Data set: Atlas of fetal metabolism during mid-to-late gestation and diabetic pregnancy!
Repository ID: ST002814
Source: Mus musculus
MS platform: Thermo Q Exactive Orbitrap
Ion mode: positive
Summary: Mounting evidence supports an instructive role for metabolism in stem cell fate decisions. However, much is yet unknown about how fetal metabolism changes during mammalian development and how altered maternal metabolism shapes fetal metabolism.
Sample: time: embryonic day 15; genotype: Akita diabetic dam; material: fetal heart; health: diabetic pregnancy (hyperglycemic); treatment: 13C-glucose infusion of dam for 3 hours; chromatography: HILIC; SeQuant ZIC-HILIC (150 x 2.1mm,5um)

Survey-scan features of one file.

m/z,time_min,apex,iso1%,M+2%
315.1061,8.71,5.2e4,-,-
260.0528,8.71,4.5e4,-,-
850.1084,8.71,3.9e4,-,-
656.0967,8.71,3.9e4,-,-
313.1753,8.71,3.5e4,-,-
250.0562,8.71,3.5e4,-,-
661.0545,8.71,3.2e4,-,-
195.0426,8.71,3.1e4,-,-
195.0165,8.71,2.9e4,-,-
268.0660,8.71,2.6e4,-,-
237.9960,8.71,2.5e4,-,-
639.1238,8.71,2.4e4,-,-
382.1483,8.71,2.3e4,-,-
146.0270,8.71,2.2e4,-,-
232.0449,8.71,2.0e4,-,-
506.0137,8.71,1.7e4,-,-
511.0738,8.71,1.7e4,-,-
233.0267,8.71,1.6e4,-,-
342.2021,8.71,1.3e4,-,-
367.1123,8.71,1.2e4,-,-
615.1541,8.76,1.6e5,22,-
191.0662,8.76,1.5e5,-,-
212.0084,8.76,7.5e4,-,-
212.0353,8.76,5.8e4,-,-
323.1808,8.76,5.6e4,-,-
212.0131,8.76,4.7e4,-,-
171.0051,8.76,3.4e4,-,-
348.0697,8.76,3.0e4,-,-
442.1848,8.76,3.0e4,-,-
138.0550,8.76,2.7e4,-,-
423.1823,8.76,2.6e4,-,-
422.0353,8.76,2.3e4,-,-
422.2239,8.76,2.1e4,-,-
614.1084,8.76,1.9e4,-,-
188.0319,8.76,1.9e4,-,-
246.1334,8.76,1.9e4,-,-
450.1271,8.76,1.8e4,-,-
491.0319,8.76,1.6e4,-,-
291.0164,8.76,1.6e4,-,-
405.0091,8.76,1.5e4,-,-
168.0655,8.76,1.2e4,-,-
207.1243,8.76,1.1e4,-,-
95.0609,8.76,1.1e4,-,-
564.0976,8.82,8.2e4,-,-
413.0286,8.82,3.7e4,-,-
316.1615,8.82,2.4e4,-,-
262.0686,8.82,2.3e4,-,-
277.1391,8.82,2.2e4,-,-
290.0477,8.82,1.9e4,-,-
272.0875,8.82,1.7e4,-,-
157.0971,8.82,1.6e4,-,-
169.0244,8.82,1.5e4,-,-
263.1063,8.82,1.5e4,-,-
275.1710,8.82,1.2e4,-,-
749.1073,8.87,1.0e5,-,-
569.0554,8.87,1.0e5,-,-
375.0438,8.87,9.3e4,-,-
235.0923,8.87,5.6e4,-,-
771.0887,8.87,2.9e4,-,-
441.0572,8.87,2.9e4,-,-
611.2319,8.87,2.3e4,-,-
591.0385,8.87,2.1e4,-,-
292.1136,8.87,2.0e4,-,-
347.1670,8.87,2.0e4,-,-
463.0389,8.87,2.0e4,-,-
187.0713,8.87,1.5e4,-,-
309.1653,8.92,2.2e5,19,6
494.0808,8.92,1.1e5,-,-
142.0074,8.92,6.9e4,-,-
382.1340,8.92,4.9e4,-,-
241.0487,8.92,4.6e4,-,-
74.0971,8.92,3.9e4,-,-
890.1268,8.92,3.7e4,-,-
315.1854,8.92,3.1e4,-,-
582.0762,8.92,2.7e4,-,-
293.0839,8.92,2.2e4,-,-
291.1548,8.92,2.1e4,-,-
205.0225,8.92,1.8e4,-,-
142.0496,8.92,1.6e4,-,-
171.0877,8.92,1.2e4,-,-
229.1545,8.92,7.4e3,-,-
250.0506,8.98,1.4e5,-,-
349.0540,8.98,1.3e5,14,-
325.0921,8.98,1.3e5,10,-
466.0203,8.98,9.5e4,-,-
232.1403,8.98,8.8e4,-,-
262.1031,8.98,7.1e4,-,-
587.0668,8.98,6.6e4,-,-
185.9902,8.98,6.1e4,-,-
327.0085,8.98,5.9e4,-,-
146.1651,8.98,5.4e4,-,-
141.9807,8.98,4.5e4,-,-
710.0744,8.98,4.2e4,-,-
262.0262,8.98,3.7e4,-,-
422.1260,8.98,3.7e4,-,-
204.1343,8.98,3.6e4,-,-
382.2001,8.98,3.4e4,-,-
364.9938,8.98,3.0e4,-,-
541.1637,8.98,2.6e4,-,-
234.1447,8.98,2.1e4,-,-
312.1313,8.98,2.1e4,-,-
431.0909,8.98,2.0e4,-,-
246.0488,8.98,1.7e4,-,-
245.0894,8.98,1.6e4,-,-
156.0834,8.98,1.6e4,-,-
260.9923,8.98,1.2e4,-,-
201.1123,8.98,1.1e4,-,-
139.0502,8.98,8.7e3,-,-
565.0833,9.03,2.4e5,-,-
446.0463,9.03,1.8e5,-,-
315.1580,9.03,1.6e5,-,-
220.0035,9.03,1.3e5,-,-
343.0119,9.03,1.3e5,-,-
268.1025,9.03,1.1e5,-,-
295.1497,9.03,7.6e4,21,-
205.0349,9.03,6.4e4,-,-
319.1609,9.03,5.5e4,-,-
179.9822,9.03,5.1e4,-,-
494.1330,9.03,4.9e4,-,-
490.0731,9.03,4.7e4,-,-
131.1180,9.03,4.3e4,-,-
333.1685,9.03,4.0e4,-,-
231.0265,9.03,3.6e4,-,-
375.0957,9.03,3.4e4,-,-
220.9994,9.03,3.2e4,-,-
143.0236,9.03,2.5e4,-,-
241.9855,9.03,2.5e4,-,-
137.0458,9.03,2.4e4,-,-
132.1020,9.03,2.3e4,-,-
522.2025,9.03,2.3e4,-,-
193.0948,9.03,2.2e4,-,-
156.1009,9.03,1.9e4,-,-
262.1504,9.03,1.6e4,-,-
304.1611,9.03,1.6e4,-,-
262.1392,9.03,1.5e4,-,-
271.1049,9.03,1.5e4,-,-
261.1206,9.03,1.4e4,-,-
219.1338,9.03,1.4e4,-,-
123.0847,9.03,1.3e4,-,-
382.0675,9.03,1.1e4,-,-
89.0715,9.03,1.1e4,-,-
201.9643,9.03,9.0e3,-,-
142.0441,9.08,7.0e4,-,-
221.0768,9.08,5.2e4,-,-
219.0266,9.08,3.6e4,-,-
372.0452,9.08,3.2e4,-,-
160.1080,9.08,3.0e4,-,-
248.0527,9.08,2.6e4,-,-
120.9663,9.08,2.0e4,-,-
321.0012,9.08,1.5e4,-,-
142.0038,9.08,1.4e4,-,-
217.0819,9.08,1.3e4,-,-
380.1577,9.08,1.1e4,-,-
394.0270,9.08,1.1e4,-,-
249.1960,9.08,8.4e3,-,-
244.0790,9.14,1.2e5,-,-
338.0760,9.14,7.5e4,-,-
422.9781,9.14,5.7e4,-,-
403.0040,9.14,4.4e4,-,-
104.0943,9.14,3.7e4,-,-
283.9669,9.14,3.6e4,-,-
104.1354,9.14,3.4e4,-,-
383.1154,9.14,3.3e4,-,-
351.1869,9.14,3.2e4,-,-
248.0872,9.14,2.9e4,-,-
543.0749,9.14,2.6e4,-,-
321.9516,9.14,2.4e4,-,-
492.0076,9.14,2.1e4,-,-
141.9827,9.14,1.9e4,-,-
97.0289,9.14,9.1e3,-,-
299.9697,9.19,6.0e4,-,-
248.0763,9.19,5.9e4,-,-
261.9850,9.19,5.8e4,-,-
335.0734,9.19,5.8e4,-,-
379.9360,9.19,5.5e4,-,-
104.1199,9.19,5.3e4,-,-
294.0817,9.19,5.2e4,-,-
184.0242,9.19,3.5e4,-,-
401.9179,9.19,3.4e4,-,-
276.0711,9.19,2.8e4,-,-
212.1387,9.19,2.8e4,-,-
410.1223,9.19,2.6e4,-,-
338.0855,9.19,2.4e4,-,-
213.0156,9.19,2.3e4,-,-
304.0789,9.19,2.1e4,-,-
457.9250,9.19,1.8e4,-,-
253.0083,9.19,1.8e4,-,-
381.9431,9.19,1.7e4,-,-
321.1288,9.19,1.5e4,-,-
223.0745,9.19,1.4e4,-,-
402.0557,9.25,8.6e4,15,-
104.0953,9.25,7.8e4,-,-
459.9019,9.25,5.7e4,-,-
104.0790,9.25,4.9e4,-,-
424.0380,9.25,2.6e4,-,-
588.0863,9.25,2.4e4,-,-
359.9616,9.25,2.2e4,-,-
499.8953,9.25,2.0e4,-,-
530.1506,9.25,2.0e4,-,-
479.9216,9.25,1.8e4,-,-
212.0323,9.25,1.5e4,-,-
389.1315,9.30,2.2e5,13,-
324.0587,9.30,5.6e4,-,-
353.9202,9.30,3.9e4,-,-
433.8865,9.30,3.3e4,-,-
528.8383,9.30,2.6e4,-,-
207.0055,9.30,2.3e4,-,-
617.9489,9.30,2.1e4,-,-
109.0288,9.30,1.5e4,-,-
148.0967,9.30,1.4e4,-,-
98.9845,9.30,1.4e4,-,-
266.0867,9.30,1.3e4,-,-
337.1154,9.30,1.1e4,-,-
366.0804,9.30,1.1e4,-,-
116.0110,9.30,1.1e4,-,-
411.1134,9.30,1.1e4,-,-
104.1188,9.36,7.1e4,-,-
104.0965,9.36,6.9e4,-,-
256.9275,9.36,6.3e4,-,-
336.8937,9.36,5.7e4,-,-
198.0761,9.36,5.4e4,-,-
358.8755,9.36,5.2e4,-,-
205.0820,9.36,4.6e4,-,-
416.8601,9.36,4.3e4,-,-
414.8839,9.36,4.3e4,-,-
438.8418,9.36,4.2e4,-,-
430.8614,9.36,4.2e4,-,-
338.9015,9.36,2.8e4,-,-
469.0491,9.36,2.3e4,-,-
157.0108,9.36,2.2e4,-,-
152.0706,9.36,2.1e4,-,-
436.8788,9.36,1.9e4,-,-
188.0318,9.36,1.9e4,-,-
500.0227,9.36,1.9e4,-,-
215.1024,9.36,1.8e4,-,-
618.0734,9.36,1.6e4,-,-
218.9428,9.36,1.6e4,-,-
256.8987,9.36,1.4e4,-,-
104.1148,9.36,1.4e4,-,-
273.9541,9.36,1.3e4,-,-
367.1344,9.36,1.3e4,-,-
346.0407,9.36,1.3e4,-,-
400.9001,9.36,1.1e4,-,-
626.8152,9.36,1.0e4,-,-
570.7943,9.36,9.2e3,-,-
416.8726,9.36,8.0e3,-,-
243.0263,9.42,1.8e5,-,-
283.0187,9.42,1.7e5,-,-
171.0053,9.42,5.0e4,-,-
205.1547,9.42,4.1e4,-,-
373.9110,9.42,2.5e4,-,-
193.9882,9.42,2.1e4,-,-
289.0386,9.42,1.9e4,-,-
562.1545,9.42,1.8e4,-,-
478.8346,9.42,1.8e4,-,-
298.9926,9.42,1.8e4,-,-
617.8231,9.42,1.8e4,-,-
380.8575,9.42,1.6e4,-,-
192.9874,9.42,1.5e4,-,-
402.9774,9.42,1.5e4,-,-
436.8653,9.42,1.4e4,-,-
246.0364,9.42,1.2e4,-,-
300.9834,9.42,1.2e4,-,-
452.8427,9.42,1.2e4,-,-
286.0287,9.42,1.1e4,-,-
285.0252,9.42,1.1e4,-,-
494.1063,9.42,1.1e4,-,-
245.0332,9.42,1.1e4,-,-
265.1116,9.42,7.5e3,-,-
313.0291,9.47,1.8e5,20,10
308.0739,9.47,1.3e5,16,10
316.1330,9.47,1.3e5,16,-
219.0052,9.47,1.2e5,21,-
237.0157,9.47,9.3e4,24,-
240.9248,9.47,5.9e4,-,-
313.1232,9.47,5.7e4,28,27
278.9095,9.47,5.3e4,-,-
290.0633,9.47,5.2e4,-,-
276.0469,9.47,4.1e4,-,-
267.0568,9.47,3.6e4,-,-
329.0042,9.47,2.7e4,-,-
432.0662,9.47,2.7e4,-,-
277.0502,9.47,2.4e4,-,-
255.0261,9.47,2.3e4,-,-
212.1149,9.47,2.2e4,-,-
316.0399,9.47,1.9e4,-,-
140.9947,9.47,1.6e4,-,-
357.9335,9.47,1.5e4,-,-
317.0427,9.47,1.5e4,-,-
247.1032,9.47,1.4e4,-,-
311.0837,9.47,1.4e4,-,-
240.0260,9.47,1.1e4,-,-
309.1653,9.53,1.8e5,17,6
291.0472,9.53,1.0e5,17,-
343.1916,9.53,6.1e4,-,-
176.9615,9.53,5.0e4,-,-
303.0472,9.53,4.8e4,-,-
296.0974,9.53,4.1e4,25,-
332.0534,9.53,2.9e4,-,-
260.0528,9.53,2.6e4,-,-
316.9608,9.53,2.4e4,-,-
321.0578,9.53,1.9e4,-,-
222.0151,9.53,1.8e4,-,-
432.9880,9.53,1.5e4,-,-
213.0478,9.53,1.4e4,-,-
275.9343,9.53,1.4e4,-,-
291.1548,9.53,1.3e4,-,-
455.0896,9.53,1.3e4,-,-
343.0397,9.53,1.2e4,-,-
394.1105,9.53,1.0e4,-,-
294.0572,9.53,9.8e3,-,-
296.2581,9.53,8.4e3,-,-
404.1118,9.53,7.9e3,-,-
150.0761,9.53,7.8e3,-,-
191.0662,9.59,1.3e5,9,-
212.0585,9.59,6.9e4,-,-
665.0389,9.59,3.7e4,31,-
212.0661,9.59,2.8e4,-,-
315.1854,9.59,2.8e4,-,-
408.1068,9.59,2.5e4,-,-
340.1814,9.59,1.9e4,-,-
338.0146,9.59,1.2e4,-,-
198.1124,9.59,9.4e3,-,-
296.1530,9.59,9.3e3,-,-
122.0602,9.59,7.7e3,-,-
129.0660,9.59,6.2e3,-,-
212.1280,9.64,1.1e5,-,-
291.1296,9.64,8.5e4,18,-
589.0439,9.64,7.3e4,25,-
590.1089,9.64,4.4e4,-,-
212.0526,9.64,3.3e4,-,-
186.0161,9.64,2.2e4,-,-
502.9859,9.64,2.2e4,-,-
205.1184,9.64,1.6e4,-,-
684.2549,9.64,1.5e4,-,-
231.0108,9.64,1.2e4,-,-
211.8485,9.64,1.1e4,-,-
189.1346,9.64,1.0e4,-,-
405.0091,9.70,1.9e5,13,-
422.0356,9.70,1.6e5,13,-
212.1056,9.70,9.7e4,-,-
605.9794,9.70,8.1e4,12,-
725.9247,9.70,4.9e4,28,-
212.1250,9.70,4.5e4,-,-
719.0903,9.70,4.3e4,-,-
587.0983,9.70,4.3e4,35,-
226.0557,9.70,4.2e4,-,-
273.1478,9.70,3.9e4,-,-
649.0218,9.70,3.3e4,-,-
212.1363,9.70,3.3e4,-,-
428.0789,9.70,3.1e4,-,-
366.0962,9.70,2.8e4,-,-
647.9357,9.70,2.7e4,-,-
741.9035,9.70,2.5e4,-,-
508.0418,9.70,2.4e4,-,-
567.0616,9.70,1.8e4,-,-
316.0323,9.70,1.2e4,-,-
426.9906,9.70,1.2e4,-,-
151.1117,9.70,1.2e4,-,-
665.9080,9.70,1.1e4,-,-
212.3414,9.70,1.1e4,-,-
156.1019,9.70,1.1e4,-,-
257.1686,9.70,8.9e3,-,-
669.9167,9.70,8.6e3,-,-
314.1795,9.70,7.8e3,-,-
136.0563,9.70,7.5e3,-,-
213.1233,9.70,7.1e3,-,-
217.1795,9.70,6.8e3,-,-
525.0293,9.75,1.7e5,12,-
212.1305,9.75,9.0e4,-,-
529.9687,9.75,7.8e4,41,34
242.6418,9.75,7.4e4,28,-
627.9472,9.75,7.2e4,26,17
586.9761,9.75,6.1e4,20,-
262.0504,9.75,5.6e4,-,-
136.0618,9.75,4.8e4,-,-
546.9987,9.75,4.0e4,-,-
567.9690,9.75,3.3e4,-,-
643.9263,9.75,3.3e4,-,-
621.4442,9.75,3.2e4,-,-
348.0700,9.75,3.1e4,-,-
117.1025,9.75,3.0e4,-,-
228.1230,9.75,3.0e4,-,-
545.9572,9.75,2.8e4,-,-
206.1523,9.75,2.7e4,-,-
290.2686,9.75,2.5e4,-,-
567.9309,9.75,2.0e4,-,-
747.9082,9.75,2.0e4,-,-
621.5691,9.75,1.9e4,-,-
649.9402,9.75,1.8e4,-,-
551.9680,9.75,1.7e4,-,-
333.0859,9.75,1.5e4,-,-
284.2946,9.75,1.2e4,-,-
244.1177,9.75,1.2e4,-,-
315.0488,9.75,1.1e4,-,-
684.9524,9.75,1.0e4,-,-
394.1895,9.75,8.7e3,-,-
151.0866,9.75,7.0e3,-,-
364.0648,9.80,1.4e5,11,-
212.0866,9.80,1.3e5,-,-
